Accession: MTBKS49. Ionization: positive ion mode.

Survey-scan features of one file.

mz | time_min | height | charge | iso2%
133.101 | 5.28 | 3.8e1 | - | -
149.932 | 5.29 | 6.8e1 | - | -
178.991 | 5.29 | 5.7e1 | - | -
839.326 | 5.30 | 9.5e1 | - | -
840.341 | 5.30 | 4.7e1 | - | -
700.275 | 5.30 | 4.5e1 | - | -
140.994 | 5.34 | 1.1e2 | - | -
186.981 | 5.34 | 6.0e1 | - | -
177.055 | 5.34 | 4.6e1 | - | -
615.136 | 5.37 | 9.5e1 | - | -
592.177 | 5.37 | 6.1e1 | - | -
443.045 | 5.37 | 5.6e1 | - | -
142.989 | 5.39 | 4.9e1 | - | -
297.082 | 5.39 | 3.9e1 | - | -
158.961 | 5.40 | 1.3e2 | - | -
182.962 | 5.41 | 6.2e1 | - | -
128.953 | 5.41 | 4.1e1 | - | -
114.959 | 5.42 | 5.1e1 | - | -
871.327 | 5.44 | 6.5e1 | 1 | -
119.957 | 5.44 | 3.5e1 | - | -
186.969 | 5.45 | 9.8e1 | - | -
225.145 | 5.45 | 4.6e1 | - | -
207.138 | 5.46 | 6.5e1 | - | -
130.966 | 5.48 | 3.8e1 | - | -
147.935 | 5.49 | 8.9e1 | - | -
154.967 | 5.50 | 7.8e1 | - | -
297.079 | 5.53 | 3.9e1 | - | -
177.054 | 5.56 | 5.7e1 | - | -
633.261 | 5.58 | 4.9e1 | - | -
140.952 | 5.60 | 1.1e2 | - | -
141.958 | 5.60 | 9.0e1 | - | -
116.963 | 5.60 | 3.9e1 | - | -
100.961 | 5.60 | 3.6e1 | - | -
142.990 | 5.61 | 4.3e1 | - | -
601.266 | 5.63 | 1.4e2 | - | -
229.141 | 5.64 | 5.6e1 | - | -
207.157 | 5.66 | 6.1e1 | - | -
373.040 | 5.66 | 5.0e1 | - | -
553.120 | 5.67 | 3.8e1 | - | -
482.219 | 5.67 | 4.6e1 | - | -
777.342 | 5.67 | 3.6e1 | - | -
697.266 | 5.68 | 8.7e1 | - | -
526.213 | 5.68 | 8.1e1 | - | -
621.285 | 5.68 | 7.7e1 | - | -
622.299 | 5.68 | 3.5e1 | - | -
457.204 | 5.71 | 8.9e1 | 1 | -
809.325 | 5.72 | 1.5e2 | 1 | -
178.990 | 5.72 | 5.2e1 | - | -
140.994 | 5.73 | 9.7e1 | - | -
139.988 | 5.73 | 7.3e1 | - | -
114.958 | 5.73 | 4.5e1 | - | -
335.060 | 5.74 | 3.8e1 | - | -
147.935 | 5.76 | 8.3e1 | - | -
182.964 | 5.77 | 5.5e1 | - | -
191.144 | 5.78 | 8.1e1 | - | -
171.148 | 5.79 | 5.0e1 | - | -
335.055 | 5.80 | 4.2e1 | - | -
551.136 | 5.81 | 4.6e1 | - | -
119.959 | 5.81 | 3.9e1 | - | -
145.955 | 5.82 | 1.0e2 | - | -
142.990 | 5.82 | 3.8e1 | - | -
192.051 | 5.83 | 8.5e1 | - | -
241.198 | 5.83 | 7.7e1 | - | -
149.023 | 5.83 | 3.7e1 | - | -
128.952 | 5.83 | 5.1e1 | - | -
679.261 | 5.84 | 5.3e1 | 1 | -
100.959 | 5.86 | 3.5e1 | - | -
515.043 | 5.89 | 4.1e1 | - | -
114.956 | 5.89 | 3.9e1 | - | -
335.060 | 5.89 | 4.3e1 | - | -
663.265 | 5.89 | 3.5e1 | - | -
317.044 | 5.90 | 4.3e1 | - | -
186.979 | 5.91 | 8.0e1 | - | -
737.083 | 5.91 | 6.5e1 | - | -
547.133 | 5.92 | 8.0e1 | - | -
1237.028 | 5.92 | 3.7e1 | - | -
591.280 | 5.93 | 1.0e2 | 1 | -
667.259 | 5.93 | 9.9e1 | - | -
573.270 | 5.93 | 8.9e1 | 1 | -
512.199 | 5.93 | 5.9e1 | - | -
619.276 | 5.94 | 8.0e1 | - | -
631.275 | 5.95 | 5.8e1 | - | -
633.260 | 5.95 | 4.4e1 | - | -
218.103 | 5.96 | 1.5e2 | 1 | -
550.038 | 5.96 | 9.8e1 | - | -
532.043 | 5.96 | 9.4e1 | - | -
294.027 | 5.96 | 9.1e1 | - | -
138.128 | 5.96 | 8.6e1 | - | -
371.989 | 5.96 | 6.5e1 | - | -
489.137 | 5.96 | 4.0e1 | - | -
447.085 | 5.96 | 3.4e1 | - | -
292.032 | 5.97 | 1.4e2 | - | -
451.074 | 5.97 | 1.2e2 | 1 | -
488.126 | 5.97 | 1.1e2 | - | -
545.060 | 5.97 | 7.9e1 | - | -
547.059 | 5.97 | 5.2e1 | - | -
504.062 | 5.97 | 4.4e1 | - | -
506.060 | 5.97 | 4.2e1 | - | -
337.105 | 5.98 | 1.4e2 | - | -
202.125 | 5.98 | 1.2e2 | - | -
459.123 | 5.98 | 8.9e1 | - | -
414.158 | 5.98 | 6.1e1 | - | -
552.037 | 5.98 | 5.4e1 | - | -
234.098 | 5.98 | 4.4e1 | - | -
827.325 | 6.00 | 3.7e1 | - | -
407.081 | 6.01 | 5.6e1 | - | -
149.023 | 6.07 | 4.6e1 | - | -
663.267 | 6.07 | 4.4e1 | - | -
142.989 | 6.10 | 5.2e1 | - | -
140.993 | 6.11 | 9.6e1 | - | -
178.991 | 6.13 | 5.1e1 | - | -
575.174 | 6.14 | 4.0e1 | - | -
100.959 | 6.14 | 3.7e1 | - | -
366.122 | 6.16 | 4.0e1 | 2 | -
599.123 | 6.17 | 7.4e1 | - | -
397.041 | 6.17 | 4.5e1 | - | -
601.117 | 6.17 | 3.6e1 | - | -
116.963 | 6.22 | 3.5e1 | - | -
139.988 | 6.22 | 7.4e1 | - | -
182.962 | 6.24 | 6.4e1 | - | -
177.050 | 6.24 | 3.9e1 | - | -
119.959 | 6.24 | 3.4e1 | - | -
209.153 | 6.27 | 4.1e1 | - | -
677.276 | 6.29 | 6.0e1 | 1 | -
661.272 | 6.30 | 3.8e1 | - | -
231.974 | 6.31 | 8.9e1 | - | -
189.091 | 6.31 | 7.4e1 | - | -
233.968 | 6.31 | 4.1e1 | - | -
179.106 | 6.32 | 1.2e2 | - | -
161.095 | 6.32 | 1.1e2 | - | -
163.110 | 6.32 | 8.9e1 | 1 | -
207.101 | 6.32 | 7.4e1 | - | -
395.037 | 6.32 | 7.3e1 | - | -
401.033 | 6.32 | 5.5e1 | - | -
596.117 | 6.32 | 4.5e1 | - | -
507.181 | 6.32 | 3.8e1 | - | -
597.124 | 6.32 | 3.8e1 | - | -
599.126 | 6.33 | 1.5e2 | 1 | 44
191.140 | 6.33 | 1.0e2 | 1 | -
133.102 | 6.33 | 4.1e1 | - | -
725.266 | 6.36 | 5.8e1 | 1 | -
619.278 | 6.38 | 3.6e1 | - | -
140.995 | 6.39 | 8.2e1 | - | -
141.959 | 6.39 | 7.3e1 | - | -
679.295 | 6.39 | 7.0e1 | 1 | -
114.957 | 6.39 | 3.8e1 | - | -
178.991 | 6.40 | 4.4e1 | - | -
119.959 | 6.41 | 3.9e1 | - | -
186.970 | 6.43 | 8.5e1 | - | -
182.964 | 6.44 | 5.7e1 | - | -
559.199 | 6.44 | 7.0e1 | - | -
177.058 | 6.45 | 4.4e1 | - | -
615.120 | 6.45 | 3.8e1 | - | -
649.294 | 6.51 | 6.3e1 | - | -
182.962 | 6.52 | 6.8e1 | - | -
141.959 | 6.55 | 6.6e1 | - | -
163.111 | 6.57 | 4.1e1 | - | -
401.044 | 6.57 | 3.8e1 | - | -
128.955 | 6.60 | 3.8e1 | - | -
149.024 | 6.60 | 4.3e1 | - | -
100.960 | 6.61 | 3.7e1 | - | -
186.973 | 6.62 | 8.8e1 | - | -
154.967 | 6.63 | 8.0e1 | - | -
601.260 | 6.63 | 6.7e1 | 1 | -
695.253 | 6.63 | 5.7e1 | - | -
645.246 | 6.63 | 4.7e1 | - | -
619.274 | 6.63 | 4.5e1 | - | -
114.958 | 6.64 | 4.0e1 | - | -
141.983 | 6.64 | 4.0e1 | - | -
495.219 | 6.65 | 1.1e2 | 1 | -
422.174 | 6.65 | 4.9e1 | - | -
679.271 | 6.65 | 3.5e1 | - | -
493.086 | 6.66 | 8.2e1 | - | -
141.956 | 6.66 | 6.3e1 | - | -
140.992 | 6.68 | 1.0e2 | - | -
335.059 | 6.68 | 3.7e1 | - | -
100.957 | 6.69 | 3.5e1 | - | -
178.990 | 6.70 | 5.5e1 | - | -
142.991 | 6.74 | 4.4e1 | - | -
186.980 | 6.77 | 7.3e1 | - | -
141.961 | 6.77 | 7.3e1 | - | -
142.987 | 6.78 | 4.3e1 | - | -
141.957 | 6.82 | 6.8e1 | - | -
128.952 | 6.82 | 3.7e1 | - | -
633.253 | 6.83 | 1.2e2 | 1 | 14
186.973 | 6.83 | 8.9e1 | - | -
177.053 | 6.86 | 5.0e1 | - | -
449.095 | 6.87 | 5.1e1 | - | -
304.978 | 6.87 | 4.6e1 | - | -
416.247 | 6.88 | 5.6e1 | - | -
137.964 | 6.93 | 7.3e1 | - | -
141.957 | 6.93 | 6.3e1 | - | -
147.935 | 6.93 | 8.0e1 | - | -
101.966 | 6.93 | 7.8e1 | - | -
297.081 | 6.93 | 4.2e1 | - | -
140.995 | 6.98 | 8.6e1 | - | -
178.989 | 7.03 | 5.2e1 | - | -
114.959 | 7.03 | 4.5e1 | - | -
149.933 | 7.04 | 8.4e1 | - | -
182.963 | 7.04 | 6.4e1 | - | -
